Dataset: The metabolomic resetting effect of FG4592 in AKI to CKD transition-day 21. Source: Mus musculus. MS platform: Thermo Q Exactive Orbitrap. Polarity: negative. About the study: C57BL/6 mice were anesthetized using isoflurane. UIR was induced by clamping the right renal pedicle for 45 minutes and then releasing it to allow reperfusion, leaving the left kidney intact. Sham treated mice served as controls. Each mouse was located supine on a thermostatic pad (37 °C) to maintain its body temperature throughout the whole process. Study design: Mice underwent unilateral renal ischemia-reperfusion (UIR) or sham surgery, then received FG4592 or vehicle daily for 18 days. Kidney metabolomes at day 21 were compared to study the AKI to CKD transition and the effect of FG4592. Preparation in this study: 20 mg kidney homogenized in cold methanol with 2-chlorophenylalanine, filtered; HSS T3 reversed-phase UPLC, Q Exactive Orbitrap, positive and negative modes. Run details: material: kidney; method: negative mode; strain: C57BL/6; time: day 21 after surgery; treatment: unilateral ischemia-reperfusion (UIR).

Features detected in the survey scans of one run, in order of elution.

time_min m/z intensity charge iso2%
1.52 418.881 7.3e5 - -
1.52 502.844 6.2e5 - -
1.52 668.768 5.7e5 - -
1.52 366.868 5.6e5 - -
1.52 334.919 5.2e5 - -
1.52 304.927 4.5e5 - -
1.52 388.889 4.5e5 - -
1.52 229.059 4.0e5 - -
1.52 264.109 3.7e5 - -
1.52 570.831 3.6e5 - -
1.52 164.038 3.1e5 - -
1.52 220.965 2.9e5 - -
1.52 198.944 2.9e5 - -
1.52 372.915 2.8e5 - -
1.52 690.772 2.7e5 - -
1.52 538.822 2.7e5 - -
1.52 522.848 2.4e5 - -
1.52 454.860 1.3e5 - -
1.52 125.023 1.2e5 - -
1.52 170.943 1.1e5 - -
1.55 189.040 7.7e5 - -
1.55 207.050 6.6e5 - -
1.55 320.901 4.1e5 - -
1.55 292.104 3.2e5 - -
1.55 236.939 3.1e5 - -
1.55 252.913 2.6e5 - -
1.57 307.151 6.0e5 1 -
1.57 325.053 5.6e5 - -
1.57 309.080 5.4e5 - -
1.57 393.041 4.6e5 - -
1.57 337.095 4.0e5 - -
1.57 386.131 3.8e5 - -
1.57 221.066 2.4e5 - -
1.57 224.077 1.6e5 - -
1.57 369.044 1.5e5 - -
1.57 293.136 1.4e5 - -
1.57 178.071 1.1e5 - -
1.60 220.082 7.5e5 - -
1.60 238.023 5.9e5 - -
1.60 180.033 4.6e5 - -
1.60 189.087 4.3e5 - -
1.60 137.034 3.6e5 - -
1.60 334.126 3.1e5 - -
1.60 114.029 2.5e5 - -
1.60 324.130 2.3e5 - -
1.60 351.152 2.2e5 - -
1.60 340.125 1.8e5 - -
1.60 202.108 1.8e5 - -
1.60 317.147 1.3e5 - -
1.60 277.141 1.1e5 - -
1.60 165.076 1.0e5 - -
1.60 353.168 1.0e5 - -
1.60 366.189 9.8e4 - -
1.62 377.168 7.3e5 - -
1.62 310.115 7.0e5 - -
1.62 141.066 6.0e5 - -
1.62 415.140 5.9e5 - -
1.62 268.104 5.9e5 - -
1.62 217.082 5.7e5 - -
1.62 155.058 4.2e5 - -
1.62 144.065 4.0e5 - -
1.62 188.103 3.7e5 - -
1.62 225.099 2.5e5 - -
1.62 156.077 2.4e5 - -
1.62 174.101 2.4e5 - -
1.62 188.056 1.8e5 - -
1.62 227.103 1.8e5 - -
1.62 176.092 1.7e5 - -
1.62 253.093 1.2e5 - -
1.62 115.919 1.1e5 - -
1.62 230.125 7.2e4 - -
1.62 320.099 6.8e4 - -
1.65 316.115 8.2e5 - -
1.65 335.158 7.8e5 1 24
1.65 258.075 6.3e5 - -
1.65 187.108 5.7e5 - -
1.65 252.120 5.4e5 - -
1.65 133.049 3.8e5 - -
1.65 91.002 3.6e5 - -
1.65 258.057 3.3e5 - -
1.65 255.987 3.2e5 - -
1.65 339.141 3.0e5 - -
1.65 381.152 3.0e5 - -
1.65 147.065 2.9e5 - -
1.65 146.081 2.9e5 - -
1.65 378.122 2.3e5 - -
1.65 453.190 2.3e5 - -
1.65 260.072 2.0e5 - -
1.65 204.087 1.9e5 - -
1.65 349.125 1.6e5 - -
1.65 206.114 1.5e5 - -
1.65 210.098 1.5e5 - -
1.65 362.158 1.5e5 - -
1.65 174.040 1.4e5 - -
1.65 281.027 1.3e5 - -
1.65 245.125 1.2e5 - -
1.65 260.021 1.2e5 - -
1.65 234.062 1.1e5 - -
1.65 173.081 9.4e4 - -
1.65 105.029 8.4e4 - -
1.65 208.082 6.2e4 - -
1.65 286.105 5.5e4 - -
1.67 147.029 7.1e5 - -
1.67 387.115 5.3e5 - -
1.67 171.076 4.0e5 - -
1.67 341.109 2.1e5 - -
1.67 120.011 2.0e5 - -
1.67 233.078 1.9e5 - -
1.67 284.125 1.6e5 - -
1.67 325.125 1.5e5 - -
1.67 372.035 1.4e5 - -
1.67 257.983 1.2e5 - -
1.67 140.010 8.8e4 - -
1.70 232.046 5.6e5 - -
1.70 172.024 4.4e5 - -
1.70 366.141 4.0e5 - -
1.70 230.997 3.9e5 - -
1.70 196.072 3.8e5 - -
1.70 299.099 2.4e5 - -
1.70 164.056 1.9e5 - -
1.70 665.216 1.8e5 - -
1.70 711.221 1.7e5 1 -
1.70 198.076 1.4e5 - -
1.70 322.210 1.1e5 - -
1.70 145.013 1.1e5 - -
1.70 327.141 7.6e4 - -
1.70 397.183 7.3e4 - -
1.70 192.087 7.0e4 - -
1.70 228.064 4.9e4 - -
1.70 269.108 4.5e4 - -
1.73 368.157 7.5e5 - -
1.73 127.039 5.0e5 - -
1.73 174.076 3.3e5 - -
1.73 187.119 2.7e5 - -
1.73 184.073 1.2e5 - -
1.73 270.066 1.1e5 - -
1.73 246.075 1.0e5 - -
1.73 402.236 5.4e4 - -
1.73 143.053 4.3e4 - -
1.73 125.010 3.4e4 - -
1.75 229.084 4.3e5 - -
1.75 127.013 3.7e5 - -
1.75 283.141 3.2e5 - -
1.75 178.061 2.9e5 - -
1.75 305.136 1.6e5 - -
1.75 184.060 1.4e5 - -
1.75 126.017 8.8e4 - -
1.75 141.011 8.2e4 - -
1.75 348.141 7.9e4 - -
1.75 264.057 7.0e4 - -
1.75 159.101 4.4e4 - -
1.75 118.040 4.3e4 - -
1.75 345.215 4.1e4 - -
1.75 211.061 3.9e4 - -
1.78 139.050 7.4e5 - -
1.78 159.065 5.5e5 - -
1.78 549.168 4.7e5 - -
1.78 287.089 3.1e5 - -
1.78 172.060 3.0e5 - -
1.78 187.072 2.9e5 - -
1.78 144.029 2.6e5 - -
1.78 199.072 2.0e5 - -
1.78 193.071 2.0e5 - -
1.78 175.060 1.2e5 - -
1.78 100.039 1.2e5 - -
1.78 199.108 8.1e4 - -
1.78 191.055 6.8e4 - -
1.78 304.068 6.7e4 - -
1.78 205.035 6.5e4 - -
1.78 232.130 4.6e4 - -
1.78 152.001 4.0e4 - -
1.78 237.061 3.7e4 - -
1.78 135.049 3.3e4 - -
1.80 276.109 7.2e5 - -
1.80 324.076 7.1e5 - -
1.80 261.008 6.4e5 - -
1.80 188.092 5.2e5 - -
1.80 144.011 5.2e5 - -
1.80 143.081 4.8e5 - -
1.80 245.114 4.7e5 - -
1.80 137.034 4.6e5 - -
1.80 202.071 3.5e5 - -
1.80 155.045 3.0e5 - -
1.80 250.039 2.8e5 - -
1.80 203.103 2.7e5 - -
1.80 200.092 2.6e5 - -
1.80 182.093 2.3e5 - -
1.80 219.014 2.1e5 - -
1.80 294.066 2.0e5 - -
1.80 163.060 1.8e5 - -
1.80 345.142 1.8e5 - -
1.80 183.006 1.7e5 - -
1.80 186.076 1.6e5 - -
1.80 109.039 1.6e5 - -
1.80 248.023 1.6e5 - -
1.80 212.092 1.5e5 - -
1.80 166.050 1.5e5 - -
1.80 98.023 1.4e5 - -
1.80 231.098 1.3e5 - -
1.80 175.024 1.3e5 - -
